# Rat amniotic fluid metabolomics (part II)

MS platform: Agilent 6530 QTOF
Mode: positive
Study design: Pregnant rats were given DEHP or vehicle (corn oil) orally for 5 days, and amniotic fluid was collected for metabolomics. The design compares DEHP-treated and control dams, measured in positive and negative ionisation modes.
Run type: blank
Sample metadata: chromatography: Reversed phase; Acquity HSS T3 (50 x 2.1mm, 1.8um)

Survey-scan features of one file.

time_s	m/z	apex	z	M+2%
28	188.917	5.3e3	-	-
29	143.998	8.9e3	-	-
29	213.967	3.6e3	-	-
29	344.876	2.6e4	1	-
29	117.998	1.5e4	-	-
29	88.953	9.0e3	-	-
29	474.834	7.9e3	-	-
29	218.912	6.4e3	-	-
29	105.474	6.1e3	-	-
30	458.856	2.1e4	1	21
30	128.017	1.3e4	-	-
30	66.020	1.2e4	-	-
30	97.485	1.1e4	-	-
30	130.966	1.1e4	-	-
30	114.988	1.1e4	-	-
30	68.983	8.7e3	-	-
30	142.034	7.0e3	-	-
30	369.924	4.8e3	-	-
30	156.014	4.0e3	-	-
30	160.993	3.4e3	-	-
30	230.964	3.3e3	-	-
30	312.921	1.9e4	1	36
30	442.877	1.7e4	1	35
30	398.906	1.3e4	-	-
30	267.014	1.0e4	1	-
30	414.884	9.2e3	1	55
30	266.017	9.1e3	-	-
30	400.904	8.6e3	-	-
30	572.838	8.3e3	1	43
30	183.964	7.9e3	-	-
30	284.925	7.2e3	1	44
30	399.906	5.6e3	-	-
30	353.947	5.4e3	-	-
30	556.856	4.9e3	-	-
30	382.928	4.8e3	-	-
30	426.904	4.6e3	-	-
30	558.853	4.4e3	-	-
30	384.925	4.1e3	-	-
31	116.070	7.6e3	-	-
31	528.863	5.3e3	1	-
31	115.086	4.6e3	-	-
31	203.223	2.3e4	1	-
31	133.097	2.0e4	-	-
31	146.165	1.8e4	-	-
31	266.927	1.5e4	-	-
31	282.905	9.6e3	-	-
32	152.947	2.5e4	-	-
32	220.934	2.4e4	-	-
32	204.957	1.5e4	-	-
32	64.016	1.3e4	-	-
32	402.902	1.1e4	-	-
32	470.889	9.1e3	-	-
32	418.879	8.1e3	-	-
32	554.855	4.8e3	-	-
32	668.836	4.0e3	-	-
32	600.850	3.8e3	-	-
32	408.919	1.9e4	-	-
32	356.909	1.8e4	1	-
32	492.884	1.5e4	-	-
32	304.896	1.4e4	-	-
32	155.079	6.0e3	-	-
32	508.858	5.9e3	-	-
32	622.841	4.9e3	-	-
32	644.838	3.6e3	-	-
33	174.938	1.5e4	-	-
33	106.950	1.3e4	-	-
33	122.924	1.3e4	-	-
33	294.939	1.1e4	-	-
33	177.061	8.5e3	-	-
33	169.094	5.2e3	-	-
33	394.875	4.2e3	-	-
33	462.860	3.8e3	-	-
33	313.035	3.7e3	-	-
33	191.077	1.3e4	-	-
33	381.024	8.5e3	-	-
33	359.043	6.8e3	-	-
37	76.058	2.4e4	-	-
37	104.087	2.0e4	-	-
37	258.090	1.5e4	-	-
37	235.142	6.5e3	-	-
37	159.054	3.5e3	-	-
38	227.102	1.8e4	-	-
38	231.123	1.5e4	1	-
38	145.025	3.5e3	-	-
38	154.034	1.5e4	-	-
38	416.984	7.5e3	-	-
38	90.037	6.6e3	-	-
38	432.957	5.3e3	-	-
39	359.023	2.1e4	1	-
39	374.998	1.2e4	1	-
39	133.060	7.8e3	-	-
39	695.086	7.8e3	1	-
39	390.971	3.5e3	-	-
39	673.107	1.2e4	1	-
39	289.189	9.1e3	-	-
39	711.061	6.0e3	-	-
39	717.072	4.9e3	1	-
39	733.047	4.6e3	-	-
39	372.229	4.5e3	-	-
39	987.185	4.3e3	1	-
40	651.126	1.9e4	1	-
40	689.083	8.2e3	-	-
40	527.064	4.9e3	-	-
40	646.119	3.9e3	-	-
41	190.991	3.8e3	-	-
42	667.102	1.3e4	1	-
42	163.113	6.5e3	-	-
42	276.142	5.4e3	-	-
42	965.206	8.8e3	1	18
42	981.179	6.3e3	1	33
42	529.085	5.7e3	-	-
42	551.069	5.4e3	-	-
42	567.043	3.9e3	-	-
43	943.224	2.4e4	1	16
43	959.196	1.4e4	1	25
43	230.988	1.2e4	-	-
43	661.092	5.7e3	-	-
43	523.071	5.1e3	-	-
43	187.068	5.0e3	-	-
43	975.164	4.8e3	1	31
44	937.207	8.8e3	1	-
44	953.175	4.5e3	-	-
45	247.091	1.4e4	-	-
45	952.171	4.7e3	-	-
45	607.157	4.1e3	1	-
45	915.225	1.4e4	1	15
46	166.026	1.1e4	2	-
46	647.111	5.4e3	1	50
47	901.234	4.2e3	1	19
48	930.190	1.1e4	1	16
48	651.121	4.1e3	-	-
49	160.132	2.4e4	1	-
49	170.019	6.0e3	-	-
49	651.132	4.2e3	-	-
50	91.038	4.1e3	-	-
50	247.818	4.1e3	-	-
50	177.086	2.2e4	-	-
50	638.100	6.2e3	1	-
51	259.093	2.2e4	-	-
51	190.086	5.0e3	-	-
51	460.088	6.5e3	1	-
51	254.125	5.4e3	1	-
51	214.007	3.4e3	-	-
51	129.518	3.3e3	-	-
52	55.054	1.7e4	-	-
52	192.032	1.4e4	1	-
52	214.008	3.9e3	-	-
52	187.071	7.2e3	-	-
53	186.112	1.6e4	-	-
53	156.076	3.8e3	-	-
54	148.095	1.5e4	1	-
54	269.123	4.8e3	-	-
54	203.138	6.2e3	-	-
54	267.059	4.7e3	-	-
55	414.738	2.5e4	2	-
55	348.070	1.9e4	-	-
55	828.469	7.4e3	1	-
55	178.090	4.0e3	-	-
55	115.050	3.6e3	-	-
55	139.049	3.5e3	-	-
55	207.873	6.8e3	-	-
56	158.117	1.2e4	-	-
56	131.083	8.4e3	-	-
56	84.079	5.6e3	-	-
56	128.986	4.6e3	-	-
56	288.202	8.2e3	1	-
56	102.055	5.1e3	-	-
57	174.993	1.4e4	-	-
57	349.055	7.9e3	-	-
57	175.111	5.9e3	-	-
57	499.073	5.5e3	1	-
57	346.010	1.1e4	1	-
57	219.018	9.1e3	-	-
57	110.012	8.2e3	-	-
57	172.041	4.6e3	-	-
57	56.050	4.3e3	-	-
58	286.097	8.1e3	1	-
58	205.029	6.6e3	-	-
58	184.084	6.5e3	-	-
58	185.032	5.1e3	-	-
59	543.039	9.8e3	1	10
59	188.010	9.2e3	2	-
59	317.083	4.2e3	-	-
59	359.046	4.2e3	-	-
59	191.018	1.6e4	-	-
59	375.013	9.3e3	1	-
59	297.014	8.1e3	-	-
59	149.011	5.8e3	-	-
59	280.139	4.9e3	1	-
60	567.039	7.7e3	1	-
60	193.097	7.1e3	-	-
60	252.987	6.1e3	-	-
60	124.508	3.5e3	-	-
60	149.041	3.5e3	-	-
60	405.027	3.4e3	-	-
60	361.061	3.4e3	1	-
60	148.044	2.5e4	-	-
60	399.012	6.7e3	1	-
60	282.120	4.9e3	-	-
60	591.039	3.6e3	-	-
61	230.990	9.4e3	1	-
61	237.000	3.4e3	-	-
61	318.120	2.4e4	1	-
61	116.104	4.9e3	-	-
62	249.054	1.1e4	-	-
62	145.027	3.7e3	-	-
62	135.004	5.9e3	-	-
63	175.108	4.5e3	-	-
64	295.073	1.8e4	-	-
65	247.014	3.3e3	-	-
66	156.982	5.3e3	-	-
69	166.068	1.2e4	-	-
69	295.103	4.7e3	-	-
70	122.027	8.5e3	-	-
70	84.045	1.9e4	-	-
70	91.018	1.4e4	-	-
70	259.093	9.8e3	1	-
70	111.531	4.2e3	-	-
70	149.025	3.6e3	-	-
71	214.002	6.0e3	-	-
71	105.014	4.0e3	-	-
72	191.023	6.0e3	-	-
73	269.161	1.1e4	1	-
73	233.149	5.3e3	-	-
74	148.096	1.4e4	1	-
74	179.049	7.4e3	-	-
75	153.040	1.9e4	-	-
75	132.066	8.0e3	-	-
75	90.054	6.2e3	-	-
75	294.175	4.4e3	-	-
75	140.067	5.1e3	-	-
77	230.157	5.2e3	-	-
77	160.101	3.9e3	-	-
77	220.037	9.0e3	-	-
77	123.044	8.3e3	-	-
77	156.981	4.5e3	-	-
77	119.049	4.5e3	-	-
77	202.119	3.8e3	-	-
78	147.044	5.7e3	-	-
78	369.224	4.9e3	-	-
79	243.078	4.1e3	-	-
79	221.095	2.5e4	1	-
80	113.034	9.0e3	-	-
80	219.140	6.2e3	-	-
80	267.058	5.3e3	-	-
80	245.077	4.8e3	-	-
80	200.127	4.3e3	-	-
83	241.154	7.0e3	-	-
84	284.500	1.5e4	3	-
85	249.054	6.5e3	1	-
85	426.245	6.0e3	2	-
86	69.070	7.4e3	-	-
88	176.065	5.7e3	-	-
88	405.191	4.3e3	1	-
88	477.105	3.9e3	1	-
89	432.238	1.2e4	-	-
89	247.054	5.8e3	-	-
89	233.148	4.0e3	1	-
89	231.084	2.0e4	1	-
89	274.097	3.9e3	-	-
90	205.064	9.3e3	-	-
91	216.054	6.4e3	-	-
91	301.143	4.0e3	-	-
91	161.597	3.4e3	-	-
92	145.033	3.4e3	-	-
92	322.187	1.8e4	1	-
94	307.045	6.0e3	-	-
96	276.143	4.1e3	-	-
97	177.102	2.6e4	-	-
97	249.054	8.8e3	1	7
97	178.109	3.5e3	-	-
97	199.084	7.6e3	1	-
98	129.065	4.9e3	-	-
99	105.529	1.3e4	-	-
99	126.038	7.0e3	-	-
99	85.014	6.3e3	-	-
99	130.067	5.4e3	-	-
99	174.124	4.2e3	-	-
100	215.028	9.1e3	-	-
100	150.049	7.9e3	2	-
100	168.064	8.4e3	-	-
100	342.840	5.1e3	3	-
101	261.145	4.4e3	-	-
101	194.117	4.5e3	-	-
101	158.004	3.3e3	-	-
103	154.051	2.0e4	-	-
103	169.057	3.4e3	-	-
103	173.078	6.9e3	-	-
104	221.092	4.7e3	-	-
104	189.008	1.2e4	-	-
104	149.020	4.2e3	-	-
104	115.040	3.5e3	-	-
105	124.029	4.2e3	-	-
105	160.076	9.6e3	1	-
107	175.048	2.5e4	-	-
108	137.045	1.3e4	1	-
108	168.064	5.6e3	-	-
108	269.091	4.9e3	-	-
108	291.071	1.3e4	-	-
109	307.046	7.4e3	1	11
109	294.153	4.3e3	-	-
110	246.011	5.9e3	1	-
110	58.066	2.2e4	1	-
110	145.033	1.8e4	1	-
110	184.047	1.1e4	-	-
110	116.057	6.0e3	-	-
110	206.029	5.9e3	-	-
110	522.109	5.8e3	1	16
110	350.085	3.8e3	1	-
110	544.089	3.6e3	1	21
111	73.012	4.1e3	-	-
114	182.079	6.0e3	-	-
114	261.144	5.5e3	-	-
114	166.032	3.4e3	-	-
115	249.054	5.3e3	1	-
115	189.123	6.9e3	-	-
117	262.165	8.4e3	1	-
118	398.191	3.4e3	3	-
118	298.896	8.2e3	-	-
118	299.146	5.4e3	-	-
119	212.091	3.5e3	-	-
119	110.010	3.4e3	-	-
120	141.959	1.6e4	-	-
120	216.101	3.7e3	2	-
120	294.102	3.5e3	-	-
121	224.614	5.3e3	-	-
121	465.247	6.9e3	1	-
122	203.139	1.1e4	-	-
123	169.047	6.2e3	-	-
124	184.042	4.6e3	-	-
125	458.273	9.5e3	1	5
127	176.074	2.1e4	1	-
128	167.012	4.3e3	-	-
129	167.055	1.0e4	-	-
130	192.066	2.5e4	1	-
130	183.052	3.9e3	-	-
132	343.169	8.5e3	3	-
133	152.071	1.7e4	-	-
133	350.085	9.6e3	1	-
133	183.529	4.2e3	-	-
134	173.078	2.1e4	1	-
135	247.129	2.3e4	1	-
135	367.151	7.9e3	1	4
135	196.028	3.5e3	-	-
136	172.977	6.5e3	-	-
138	167.014	4.5e3	-	-
138	126.984	4.2e3	-	-
139	84.960	2.3e4	-	-
140	279.101	3.7e3	-	-
147	204.006	4.6e3	-	-
147	118.053	3.3e3	-	-
148	103.023	7.7e3	1	-
148	210.014	4.2e3	-	-
148	131.016	2.3e4	1	-
148	369.079	4.7e3	1	-
148	311.090	4.2e3	1	-
149	534.165	1.1e4	1	6
149	250.004	8.1e3	1	-
149	556.149	3.4e3	1	-
149	148.041	3.3e3	-	-
156	240.101	1.0e4	-	-
156	262.083	5.6e3	1	-
157	100.075	7.1e3	-	-
157	223.085	3.4e3	-	-
158	293.098	1.2e4	-	-
158	305.086	7.8e3	1	-
158	350.673	4.9e3	2	-
162	126.984	4.4e3	-	-
164	141.959	1.7e4	-	-
166	157.083	8.7e3	1	-
166	168.063	8.0e3	-	-
167	311.124	8.7e3	1	4
168	169.096	6.4e3	-	-
169	199.107	3.7e3	1	-
170	158.003	5.3e3	-	-
170	125.071	3.6e3	-	-
172	266.635	3.5e3	2	-
173	300.671	5.5e3	2	-
174	189.123	3.4e3	-	-
179	282.121	4.8e3	1	-
180	253.980	6.0e3	1	-
181	423.720	4.9e3	2	-
181	233.150	4.0e3	-	-
184	116.027	5.1e3	-	-
184	325.117	3.8e3	1	-
185	171.064	5.7e3	-	-
187	200.071	3.5e3	1	-
190	146.118	6.8e3	-	-
190	284.821	3.6e3	3	-
193	235.082	3.6e3	-	-
193	182.985	4.5e3	-	-
195	166.084	1.1e4	-	-
195	426.407	4.3e3	-	-
195	426.207	3.6e3	-	-
196	237.158	5.2e3	2	-
197	220.119	9.2e3	1	-
197	242.100	6.3e3	1	-
198	134.059	3.9e3	-	-
198	292.991	6.3e3	-	-
205	219.054	7.5e3	1	-
